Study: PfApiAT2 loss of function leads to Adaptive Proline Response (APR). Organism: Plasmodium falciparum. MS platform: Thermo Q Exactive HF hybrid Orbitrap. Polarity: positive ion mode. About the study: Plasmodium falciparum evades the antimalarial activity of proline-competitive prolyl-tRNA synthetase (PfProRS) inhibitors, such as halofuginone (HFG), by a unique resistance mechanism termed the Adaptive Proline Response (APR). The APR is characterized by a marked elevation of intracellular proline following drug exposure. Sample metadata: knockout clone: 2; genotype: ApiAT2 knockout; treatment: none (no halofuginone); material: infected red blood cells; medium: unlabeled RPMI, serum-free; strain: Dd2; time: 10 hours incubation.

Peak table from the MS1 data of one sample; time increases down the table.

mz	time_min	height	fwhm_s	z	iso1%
133.074	8.45	5.2e5	2	-	-
136.048	8.46	1.1e6	4	-	-
104.111	8.46	3.5e6	2	-	-
318.165	8.46	1.3e6	4	1	17
90.055	8.46	5.5e5	3	-	-
218.138	8.47	1.3e6	3	-	-
214.099	8.47	2.9e5	8	-	-
172.030	8.47	2.9e5	3	-	-
114.066	8.47	2.9e5	3	-	-
170.032	8.47	3.7e6	4	-	-
343.197	8.47	2.6e6	4	1	18
365.179	8.47	3.0e5	3	-	-
70.065	8.48	8.1e5	3	-	-
414.234	8.48	7.2e5	3	1	19
152.022	8.48	5.0e5	4	-	-
72.081	8.48	3.4e5	5	-	-
161.137	8.49	2.9e6	2	-	-
102.128	8.49	2.7e6	1	-	-
186.213	8.50	5.2e5	3	-	-
253.121	8.50	9.3e5	3	-	-
156.029	8.50	4.1e5	2	-	-
275.103	8.50	2.9e5	3	-	-
214.078	8.50	2.9e5	6	-	-
187.218	8.50	2.8e5	11	-	-
291.077	8.51	6.5e5	3	-	-
192.069	8.51	3.0e5	5	-	-
173.056	8.52	9.0e5	5	-	-
218.113	8.52	4.5e5	3	1	9
239.106	8.52	1.5e6	16	-	-
213.048	8.52	9.6e5	5	-	-
186.213	8.52	5.1e5	5	-	-
186.981	8.52	5.1e5	16	-	-
125.986	8.52	4.3e5	17	-	-
83.060	8.52	4.1e5	6	-	-
165.113	8.52	3.9e5	39	-	-
235.030	8.52	3.5e5	3	-	-
261.088	8.52	3.1e5	7	-	-
102.128	8.53	3.0e6	5	-	-
170.092	8.53	6.6e5	5	-	-
123.081	8.53	6.3e5	14	-	-
146.980	8.53	5.3e5	47	-	-
143.154	8.53	4.7e5	133	-	-
100.112	8.53	3.1e5	17	-	-
72.081	8.55	3.3e5	5	-	-
198.053	8.55	2.4e6	4	1	8
182.079	8.55	9.7e5	4	1	6
70.065	8.55	6.8e5	4	-	-
219.145	8.56	1.0e6	4	-	-
145.954	8.56	2.8e5	21	-	-
83.060	8.56	3.5e5	2	-	-
144.982	8.57	1.2e6	18	-	-
216.063	8.57	3.7e5	4	-	-
124.087	8.58	3.2e6	2	-	-
146.165	8.58	1.7e6	7	-	-
167.013	8.58	2.7e5	10	-	-
75.100	8.58	1.6e6	7	-	-
123.081	8.58	6.1e5	2	-	-
203.102	8.59	8.6e5	4	-	-
146.165	8.60	1.6e6	13	-	-
72.081	8.60	2.8e5	2	-	-
102.128	8.60	2.9e6	2	-	-
118.086	8.60	1.1e6	2	-	-
270.069	8.60	2.6e5	5	-	-
173.092	8.60	2.0e6	4	-	-
123.081	8.60	6.8e5	3	1	7
163.123	8.60	5.4e5	5	-	-
186.213	8.60	4.8e5	4	-	-
248.087	8.62	1.2e6	6	1	10
139.988	8.62	4.1e5	14	1	9
161.969	8.63	3.8e5	16	-	-
118.086	8.63	1.2e6	11	-	-
143.959	8.63	7.5e5	16	-	-
140.996	8.63	4.5e5	16	-	-
184.986	8.64	1.4e6	16	-	-
139.988	8.64	4.8e5	4	1	8
72.081	8.64	3.0e5	3	-	-
226.012	8.64	2.6e5	10	-	-
255.101	8.65	6.0e5	4	-	-
276.155	8.65	4.0e5	4	-	-
440.138	8.65	3.7e5	10	-	-
128.019	8.65	2.4e6	1	-	-
75.100	8.66	1.6e6	3	-	-
70.065	8.66	4.1e5	1	-	-
116.071	8.67	3.0e6	1	-	-
100.112	8.67	3.7e5	8	-	-
262.164	8.67	4.2e5	4	-	-
359.155	8.68	6.1e5	3	1	13
82.537	8.68	4.1e5	1	-	-
116.071	8.68	3.3e6	2	-	-
262.128	8.68	3.2e6	4	1	11
124.087	8.68	2.2e6	3	-	-
112.006	8.68	9.7e5	2	-	-
72.081	8.69	3.1e5	1	-	-
214.100	8.69	2.6e5	7	-	-
130.017	8.69	1.9e6	2	-	-
82.537	8.69	9.2e5	1	-	-
123.081	8.70	7.4e5	17	-	-
94.045	8.70	1.4e6	2	-	-
186.213	8.70	4.6e5	8	-	-
218.983	8.71	4.6e5	5	-	-
193.170	8.71	3.9e5	4	-	-
126.128	8.71	3.1e5	35	-	-
112.006	8.72	3.4e6	3	1	3
169.046	8.72	3.2e6	6	1	3
116.071	8.72	3.0e6	18	-	-
102.128	8.72	3.0e6	9	-	-
129.020	8.72	2.6e6	6	1	10
82.537	8.72	1.6e6	2	-	-
192.062	8.72	1.4e6	7	-	-
123.041	8.72	5.0e5	5	-	-
70.065	8.72	4.1e5	4	-	-
72.081	8.72	3.6e5	3	-	-
83.536	8.72	2.8e5	5	-	-
152.036	8.72	3.7e6	6	1	1
265.015	8.72	3.3e6	4	1	26
124.087	8.72	2.1e6	3	-	-
94.045	8.72	1.6e6	2	-	-
146.030	8.72	1.5e6	6	1	4
82.014	8.72	1.1e6	3	-	-
301.150	8.72	9.5e5	4	1	12
268.960	8.72	8.9e5	5	1	30
100.024	8.72	5.7e5	6	-	-
291.976	8.72	4.8e5	5	-	-
355.979	8.72	2.8e5	3	-	-
83.060	8.73	3.8e5	15	-	-
111.010	8.73	2.7e6	5	1	5
223.989	8.73	1.9e6	2	1	21
202.144	8.73	7.5e5	6	-	-
118.065	8.73	7.5e5	15	-	-
182.962	8.73	3.0e5	2	-	-
200.973	8.73	3.0e5	4	-	-
214.099	8.73	2.9e5	8	-	-
203.007	8.74	6.4e5	7	-	-
288.289	8.74	2.8e5	36	-	-
412.710	8.74	2.6e5	4	-	-
170.046	8.74	3.7e5	6	-	-
131.162	8.74	5.2e5	30	-	-
179.990	8.74	4.7e5	8	1	13
186.213	8.75	4.7e5	4	-	-
70.065	8.75	3.6e5	1	-	-
129.066	8.75	3.3e5	4	-	-
146.117	8.77	2.1e6	2	-	-
94.045	8.77	7.1e5	2	-	-
176.128	8.77	2.8e6	5	1	9
230.140	8.77	2.7e5	37	-	-
144.982	8.78	9.0e5	32	-	-
186.213	8.78	5.2e5	14	-	-
166.053	8.78	4.1e5	6	-	-
72.081	8.78	3.0e5	3	-	-
256.639	8.78	1.1e6	6	-	-
269.160	8.78	3.5e5	4	-	-
186.149	8.79	3.0e5	5	-	-
196.181	8.80	8.0e5	3	-	-
226.105	8.80	8.7e5	3	-	-
531.285	8.80	6.3e5	7	1	22
214.079	8.81	3.7e5	27	-	-
242.079	8.81	3.3e5	3	-	-
118.086	8.81	1.3e6	2	-	-
145.049	8.81	3.2e5	4	-	-
72.081	8.82	2.8e5	2	-	-
231.097	8.82	2.6e5	8	-	-
530.282	8.82	2.7e6	6	-	-
124.087	8.82	1.6e6	2	-	-
384.187	8.82	8.9e5	4	1	17
186.214	8.82	4.8e5	3	-	-
257.141	8.82	3.8e5	6	-	-
140.961	8.82	3.3e5	34	-	-
102.128	8.83	2.9e6	3	-	-
404.213	8.83	3.1e5	4	-	-
214.100	8.83	2.7e5	11	-	-
181.988	8.84	3.1e5	33	-	-
72.081	8.85	3.3e5	2	-	-
143.997	8.85	5.0e5	2	-	-
118.065	8.86	7.3e5	13	-	-
124.087	8.87	1.4e6	3	-	-
143.997	8.87	1.3e6	1	-	-
102.128	8.87	2.7e6	1	-	-
353.219	8.87	6.7e5	7	1	16
70.065	8.89	3.5e5	8	-	-
252.095	8.90	9.8e5	3	1	11
368.228	8.90	6.0e5	5	-	-
168.099	8.90	6.2e5	4	-	-
462.232	8.90	2.6e5	5	1	27
84.960	8.91	3.2e6	3	1	2
72.081	8.91	3.1e5	3	-	-
109.026	8.91	3.0e5	4	-	-
122.547	8.91	2.8e5	9	-	-
244.129	8.92	8.9e5	4	1	16
84.960	8.93	3.7e6	9	-	-
72.081	8.93	3.1e5	1	-	-
214.917	8.94	3.7e5	9	-	-
156.042	8.94	5.4e5	3	-	-
75.100	8.94	1.3e6	1	-	-
152.947	8.94	5.9e5	14	-	-
185.023	8.94	4.9e5	12	-	-
102.034	8.94	2.6e5	2	-	-
193.974	8.95	3.1e5	14	-	-
255.944	8.95	2.8e5	7	-	-
218.984	8.95	2.6e5	11	-	-
143.997	8.95	2.6e6	11	-	-
195.968	8.95	2.7e5	13	-	-
146.165	8.96	1.8e6	6	-	-
232.928	8.96	3.9e5	8	-	-
214.100	8.96	3.0e5	5	-	-
184.094	8.96	5.2e5	5	1	9
156.042	8.97	1.0e6	3	-	-
102.128	8.97	2.8e6	6	-	-
100.112	8.97	3.9e5	15	-	-
163.116	8.98	2.5e6	2	1	7
72.081	8.98	2.9e5	2	-	-
248.149	8.99	6.5e5	4	1	12
100.112	8.99	3.9e5	1	-	-
200.068	8.99	3.1e5	5	-	-
146.165	8.99	2.1e6	3	-	-
213.123	8.99	9.1e5	7	1	12
208.039	8.99	5.3e5	11	-	-
200.128	9.01	3.4e5	5	-	-
214.081	9.01	2.9e5	9	-	-
104.107	9.02	3.9e6	5	-	-
118.082	9.02	2.7e5	3	-	-
138.055	9.03	2.4e6	4	-	-
75.100	9.03	1.2e6	1	-	-
102.128	9.03	2.8e6	4	-	-
189.134	9.04	9.5e5	3	1	8
485.199	9.04	7.4e5	9	-	-
119.090	9.04	3.0e6	3	-	-
118.082	9.04	3.8e5	2	-	-
141.958	9.04	3.0e5	17	-	-
214.100	9.05	2.6e5	4	-	-
119.090	9.06	3.4e6	1	-	-
118.066	9.06	6.4e5	2	-	-
72.081	9.06	3.2e5	10	-	-
124.087	9.06	1.4e6	12	-	-
515.225	9.06	6.8e5	4	1	29
186.213	9.06	4.9e5	11	-	-
258.116	9.07	6.1e5	4	-	-
102.128	9.08	3.0e6	6	-	-
104.107	9.08	3.0e6	2	-	-
70.065	9.08	3.0e5	12	-	-
146.165	9.08	3.5e6	7	-	-
139.097	9.09	4.1e5	4	-	-
118.082	9.10	2.1e6	2	-	-
119.092	9.11	4.1e5	5	-	-
202.144	9.11	3.0e5	4	-	-
186.214	9.11	4.4e5	3	-	-
303.300	9.12	4.9e5	4	-	-
243.182	9.12	3.3e5	3	2	37
309.137	9.12	3.0e5	3	-	-
235.165	9.13	1.4e6	3	1	12
119.084	9.14	1.2e6	5	-	-
273.121	9.14	5.0e5	3	-	-
158.040	9.14	3.6e5	6	-	-
116.071	9.15	1.4e6	6	-	-
142.026	9.15	1.1e6	19	-	-
285.334	9.15	3.0e5	65	-	-
104.107	9.15	3.2e6	6	-	-
186.213	9.15	5.2e5	5	-	-
400.197	9.15	4.3e5	3	1	35
149.128	9.15	2.8e5	4	-	-
187.218	9.15	2.7e5	8	-	-
100.112	9.15	3.9e5	34	-	-
255.145	9.17	5.1e5	4	-	-
265.177	9.18	9.4e5	14	-	-
214.099	9.18	2.9e5	9	-	-
102.128	9.20	2.7e6	3	-	-
124.087	9.21	1.1e6	2	-	-
75.100	9.22	1.4e6	4	-	-
118.065	9.22	7.6e5	9	-	-
274.103	9.22	3.5e5	4	1	10
84.960	9.23	1.3e6	3	-	-
375.223	9.23	1.2e6	6	-	-
186.213	9.23	5.4e5	7	-	-
127.123	9.25	3.2e5	6	-	-
102.128	9.26	2.7e6	2	-	-
335.063	9.26	3.2e5	9	1	20
144.102	9.28	1.6e6	2	-	-
107.070	9.28	3.8e5	100	-	-
269.160	9.28	9.2e5	4	-	-
214.099	9.28	3.0e5	10	-	-
186.213	9.29	5.2e5	8	-	-
292.197	9.29	2.2e6	5	1	13
104.107	9.30	2.7e6	16	-	-
179.090	9.31	3.4e5	5	-	-
219.082	9.31	3.3e5	4	-	-
197.101	9.31	2.5e6	5	-	-
349.230	9.32	2.5e6	4	1	14
116.071	9.32	2.1e6	3	-	-
131.129	9.32	7.4e5	4	-	-
70.065	9.32	4.4e5	3	-	-
213.075	9.32	4.3e5	7	-	-
450.212	9.32	3.7e5	4	-	-
102.128	9.32	2.9e6	4	-	-
176.116	9.32	1.9e6	6	1	7
130.097	9.32	6.5e5	5	-	-
276.101	9.32	4.4e5	6	1	17
72.081	9.32	3.8e5	10	-	-
159.149	9.32	4.9e5	5	-	-
371.212	9.33	6.9e5	4	-	-
187.218	9.33	2.8e5	7	-	-
123.056	9.33	1.5e6	3	-	-
177.123	9.34	4.8e5	5	-	-
306.213	9.34	2.7e5	3	-	-
84.960	9.35	9.2e5	40	-	-
258.181	9.35	3.5e5	4	-	-
214.099	9.36	3.3e5	8	-	-
144.095	9.36	2.6e5	4	-	-
243.182	9.37	3.8e5	4	2	33
132.102	9.38	2.0e6	4	1	7
200.128	9.38	1.0e6	4	1	12
214.079	9.38	3.7e5	16	-	-
102.128	9.38	2.6e6	2	-	-
664.115	9.38	2.4e6	8	1	24
70.065	9.38	3.4e5	2	-	-
147.076	9.38	2.6e5	8	-	-
332.561	9.39	7.3e5	8	-	-
110.071	9.39	4.9e5	2	-	-
123.056	9.39	3.0e6	4	-	-
203.150	9.39	1.5e6	4	1	11
186.214	9.39	6.2e5	5	-	-
182.058	9.39	5.2e5	5	-	-
309.178	9.40	7.3e5	3	1	18
123.056	9.40	2.3e6	2	-	-
186.228	9.40	4.9e5	33	-	-
166.084	9.41	1.4e6	5	-	-
102.128	9.41	2.7e6	2	-	-
115.087	9.41	1.4e6	2	-	-
251.096	9.42	3.7e5	4	-	-
89.107	9.43	7.0e5	1	-	-
511.761	9.43	2.8e5	4	-	-
102.128	9.43	2.8e6	3	-	-
83.060	9.44	4.3e5	64	-	-
115.087	9.44	2.9e6	4	1	7
70.065	9.44	1.1e6	4	-	-
147.112	9.44	3.3e5	1	-	-
186.213	9.45	5.3e5	9	-	-
86.096	9.45	7.1e5	2	-	-
155.079	9.45	6.4e5	3	-	-
158.117	9.46	3.7e5	4	-	-
187.218	9.46	3.0e5	2	-	-
186.214	9.46	4.6e5	6	-	-
214.081	9.46	2.7e5	6	-	-
86.096	9.47	1.4e6	1	-	-
75.100	9.47	1.3e6	1	-	-
118.065	9.47	7.9e5	17	-	-
145.133	9.48	2.7e5	2	-	-
123.056	9.49	1.9e6	2	-	-
227.114	9.50	2.3e6	5	1	9
103.123	9.50	1.5e6	3	1	5
75.100	9.50	1.2e6	5	-	-
84.081	9.50	2.9e5	2	-	-
171.185	9.50	2.8e5	10	-	-
86.096	9.50	3.0e6	3	1	7
249.095	9.50	3.1e5	5	1	22
417.197	9.52	1.1e6	6	1	21
103.123	9.53	1.7e6	3	-	-
145.133	9.53	1.3e6	2	-	-
116.071	9.53	3.4e6	2	-	-
189.134	9.54	3.2e6	4	1	8
125.986	9.54	1.9e6	3	-	-
110.071	9.54	1.6e6	6	-	-
84.081	9.54	1.2e6	2	-	-
163.144	9.54	3.6e5	4	-	-
178.059	9.54	2.1e6	9	1	6
194.032	9.54	5.4e5	8	-	-
145.133	9.54	1.6e6	1	1	9
350.218	9.54	3.3e5	4	1	24
169.095	9.55	2.1e6	4	1	6
255.145	9.55	7.5e5	4	1	13
191.077	9.55	5.0e5	3	-	-
231.065	9.55	3.1e5	4	-	-
129.102	9.56	9.3e5	4	-	-
309.165	9.56	3.1e6	7	-	-
331.147	9.56	1.5e6	6	-	-
347.121	9.56	6.0e5	5	1	13
233.160	9.56	4.2e5	11	-	-
102.128	9.57	2.3e6	2	-	-
204.134	9.57	2.9e5	3	-	-
226.116	9.57	3.4e5	4	-	-
310.168	9.58	4.0e5	7	-	-
70.065	9.58	3.2e5	2	-	-
75.100	9.58	1.2e6	2	-	-
186.213	9.58	5.0e5	6	-	-
268.163	9.58	3.3e5	3	-	-
246.181	9.59	2.3e6	4	1	13
86.096	9.59	2.7e5	1	-	-
286.176	9.59	2.6e5	3	2	23
144.102	9.60	1.7e6	1	-	-
102.128	9.60	2.5e6	2	-	-
385.191	9.61	8.5e5	8	1	17
251.054	9.61	7.8e5	4	1	11
235.080	9.62	3.1e6	4	1	9
102.128	9.62	2.7e6	6	-	-
125.986	9.62	2.0e6	5	-	-
144.102	9.62	1.7e6	2	-	-
110.071	9.62	1.3e6	2	-	-
186.214	9.62	4.9e5	3	-	-
406.169	9.62	4.7e5	7	-	-
319.072	9.62	2.9e5	14	-	-
464.261	9.62	2.6e5	4	-	-
116.071	9.63	1.4e6	3	-	-
